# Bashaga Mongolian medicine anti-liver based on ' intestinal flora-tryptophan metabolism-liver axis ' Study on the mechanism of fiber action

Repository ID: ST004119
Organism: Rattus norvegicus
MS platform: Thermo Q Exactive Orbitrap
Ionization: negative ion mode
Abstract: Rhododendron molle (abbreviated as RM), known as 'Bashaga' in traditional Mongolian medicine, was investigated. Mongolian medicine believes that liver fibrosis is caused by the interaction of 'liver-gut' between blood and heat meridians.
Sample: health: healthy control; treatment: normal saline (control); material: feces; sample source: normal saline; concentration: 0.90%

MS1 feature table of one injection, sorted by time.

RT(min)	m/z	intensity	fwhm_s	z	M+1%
11.44	301.033	7.6e4	9	-	-
11.44	136.973	3.9e4	15	-	-
11.44	129.018	3.7e4	37	-	-
11.44	194.855	3.7e4	15	-	-
11.44	153.004	3.6e4	15	-	-
11.44	595.434	3.6e4	17	-	-
11.48	102.931	2.9e5	45	-	-
11.48	146.921	2.7e5	58	-	-
11.48	115.923	2.1e5	45	-	-
11.48	115.886	1.4e5	13	-	-
11.48	497.294	1.2e5	13	-	-
11.48	328.052	1.1e5	15	-	-
11.48	459.858	1.0e5	19	-	-
11.48	544.835	9.6e4	28	-	-
11.48	181.000	9.5e4	11	-	-
11.48	145.918	9.0e4	19	-	-
11.48	259.950	8.4e4	30	-	-
11.48	128.927	7.9e4	28	-	-
11.48	245.002	7.7e4	32	-	-
11.48	481.099	7.2e4	11	-	-
11.51	235.820	2.7e5	39	-	-
11.51	456.839	2.1e5	41	-	-
11.51	286.884	1.6e5	28	-	-
11.51	310.842	1.4e5	26	-	-
11.51	115.925	1.2e5	17	-	-
11.51	552.898	7.0e4	9	-	-
11.51	334.974	7.0e4	6	-	-
11.51	537.873	6.8e4	11	-	-
11.51	376.877	5.1e4	9	-	-
11.51	218.852	2.8e4	15	-	-
11.55	199.850	1.4e5	43	-	-
11.55	115.887	1.2e5	26	-	-
11.55	626.794	1.1e5	24	-	-
11.55	481.124	7.0e4	28	-	-
11.55	216.944	6.9e4	30	-	-
11.55	146.917	3.3e4	13	-	-
11.58	236.817	3.9e5	41	-	-
11.58	356.956	1.5e5	71	-	-
11.58	541.816	1.4e5	41	-	-
11.58	244.848	1.2e5	19	-	-
11.58	180.841	9.2e4	13	-	-
11.58	566.101	6.9e4	19	-	-
11.58	507.442	6.2e4	13	-	-
11.58	482.791	5.7e4	30	-	-
11.58	578.746	2.5e4	17	-	-
11.62	371.861	2.4e5	34	-	-
11.62	202.857	1.6e5	30	-	-
11.62	408.791	8.0e4	19	-	-
11.62	493.768	6.1e4	21	-	-
11.62	222.829	5.8e4	17	-	-
11.62	480.286	5.7e4	22	-	-
11.62	238.835	4.7e4	22	-	-
11.62	191.107	4.7e4	13	-	-
11.62	202.862	3.8e4	21	-	-
11.65	326.188	7.0e4	11	-	-
11.65	515.060	6.2e4	9	-	-
11.65	457.368	5.2e4	9	-	-
11.69	198.864	2.9e5	32	-	-
11.69	593.479	2.8e5	9	1	44
11.69	253.794	2.0e5	28	-	-
11.69	519.241	2.0e5	17	1	38
11.69	255.791	1.5e5	24	-	-
11.69	596.965	1.1e5	9	-	-
11.69	604.216	9.2e4	9	-	-
11.69	323.813	8.4e4	24	-	-
11.69	495.315	6.4e4	17	-	-
11.69	270.778	5.9e4	34	-	-
11.69	567.768	5.5e4	19	-	-
11.69	227.830	4.4e4	11	-	-
11.69	479.081	4.1e4	21	-	-
11.69	220.846	2.6e4	17	-	-
11.69	115.002	2.3e4	60	-	-
11.73	397.814	1.2e5	19	-	-
11.73	314.835	6.2e4	19	-	-
11.73	204.931	6.2e4	53	-	-
11.73	183.916	5.5e4	15	-	-
11.73	818.730	5.3e4	24	-	-
11.73	629.813	5.1e4	15	-	-
11.73	231.905	4.3e4	26	-	-
11.73	953.353	4.2e4	24	-	-
11.73	237.061	2.3e4	58	-	-
11.76	343.921	4.4e4	13	-	-
11.76	655.461	2.2e4	36	-	-
11.76	708.938	1.8e4	21	-	-
11.80	397.332	3.5e5	11	-	-
11.83	423.348	4.3e5	11	1	29
11.83	366.940	3.1e5	21	-	-
11.83	226.830	2.8e5	92	-	-
11.83	449.364	1.4e5	9	-	-
11.83	368.937	1.2e5	15	-	-
11.83	906.852	1.1e5	9	-	-
11.83	904.854	1.0e5	11	-	-
11.83	614.952	1.0e5	26	-	-
11.83	521.258	8.7e4	11	-	-
11.83	360.715	5.8e4	26	-	-
11.83	200.954	5.2e4	19	-	-
11.87	558.925	2.3e5	15	-	-
11.87	560.921	7.9e4	17	-	-
11.87	509.294	6.6e4	17	-	-
11.87	535.858	6.4e4	21	-	-
11.87	211.882	6.3e4	32	-	-
11.90	173.925	4.4e4	26	-	-
11.90	486.286	2.5e4	34	-	-
11.94	441.934	1.3e5	84	-	-
11.94	417.873	9.6e4	56	-	-
11.94	356.047	8.8e4	32	-	-
11.94	134.864	7.3e4	15	-	-
11.94	696.866	6.0e4	19	-	-
11.94	362.714	5.2e4	30	-	-
11.94	155.035	4.5e4	13	-	-
11.94	218.901	3.5e4	34	-	-
11.94	144.919	2.6e4	17	-	-
11.94	142.040	2.1e4	15	-	-
11.94	200.886	1.9e4	15	-	-
11.97	141.923	5.1e5	54	-	-
11.97	137.009	1.7e5	51	-	-
11.97	525.325	1.6e5	13	-	-
11.97	132.867	1.5e5	8	-	-
11.97	116.024	9.8e4	47	-	-
11.97	188.903	9.5e4	32	-	-
11.97	243.911	9.4e4	43	-	-
11.97	159.886	9.0e4	32	-	-
11.97	341.270	6.5e4	13	-	-
11.97	224.803	5.4e4	17	-	-
11.97	230.881	5.2e4	19	-	-
11.97	231.899	5.0e4	54	-	-
11.97	266.043	4.4e4	15	-	-
11.97	231.934	2.1e4	15	-	-
12.01	221.874	1.0e5	56	-	-
12.01	115.924	9.8e4	9	-	-
12.01	382.943	7.1e4	39	-	-
12.01	245.881	6.5e4	39	-	-
12.01	161.884	6.3e4	15	-	-
12.01	223.872	5.8e4	32	-	-
12.01	348.926	2.2e4	19	-	-
12.05	566.277	1.5e5	19	-	-
12.05	243.912	1.2e5	28	-	-
12.05	353.200	1.0e5	13	-	-
12.05	198.904	7.7e4	56	-	-
12.05	146.971	7.6e4	19	-	-
12.05	611.889	7.3e4	28	-	-
12.05	195.905	6.7e4	17	-	-
12.05	575.467	6.7e4	15	-	-
12.05	651.254	6.4e4	17	-	-
12.05	757.782	6.3e4	45	-	-
12.05	698.910	5.2e4	15	-	-
12.05	842.760	4.5e4	24	-	-
12.05	143.035	4.4e4	32	-	-
12.05	209.066	3.3e4	24	-	-
12.05	162.939	2.4e4	26	-	-
12.08	250.892	1.7e5	56	-	-
12.08	511.273	1.2e5	15	1	46
12.08	505.263	1.0e5	11	-	-
12.08	450.880	8.1e4	19	-	-
12.08	268.779	7.0e4	11	-	-
12.08	183.916	6.5e4	9	-	-
12.08	576.471	4.6e4	15	-	-
12.08	180.890	3.8e4	47	-	-
12.08	214.928	3.5e4	51	-	-
12.08	245.909	2.8e4	39	-	-
12.08	167.931	2.0e4	34	-	-
12.12	517.226	6.5e4	9	-	-
12.12	115.953	5.1e4	15	-	-
12.12	781.844	4.2e4	17	-	-
12.12	134.035	2.3e4	13	-	-
12.12	147.012	2.3e4	56	-	-
12.12	239.945	2.2e4	11	-	-
12.12	138.019	1.8e4	11	-	-
12.15	146.035	5.9e4	39	-	-
12.15	130.040	5.6e4	9	-	-
12.15	163.025	3.8e4	24	-	-
12.15	244.001	3.8e4	49	-	-
12.15	133.998	3.7e4	39	-	-
12.19	741.809	4.7e5	62	-	-
12.19	249.892	3.0e5	56	-	-
12.19	197.906	2.5e5	69	-	-
12.19	241.899	1.6e5	32	-	-
12.19	560.859	1.1e5	26	-	-
12.19	390.904	1.0e5	28	-	-
12.19	136.973	8.2e4	32	-	-
12.19	305.926	6.8e4	28	-	-
12.19	672.805	6.6e4	47	-	-
12.19	658.835	5.3e4	47	-	-
12.19	436.940	5.2e4	13	-	-
12.19	173.925	5.0e4	36	-	-
12.19	107.024	4.9e4	24	-	-
12.19	279.010	4.8e4	45	-	-
12.19	158.035	2.7e4	45	-	-
12.19	232.940	2.6e4	11	-	-
12.19	743.812	2.6e4	15	-	-
12.19	668.473	2.1e4	17	-	-
12.19	153.004	1.9e4	24	-	-
12.22	244.903	8.5e4	43	-	-
12.22	171.030	7.1e4	24	-	-
12.22	211.026	4.3e4	24	-	-
12.22	136.969	2.3e4	24	-	-
12.22	152.920	2.1e4	26	-	-
12.26	243.912	1.2e5	17	-	-
12.26	243.798	4.0e4	45	-	-
12.26	164.009	4.0e4	30	-	-
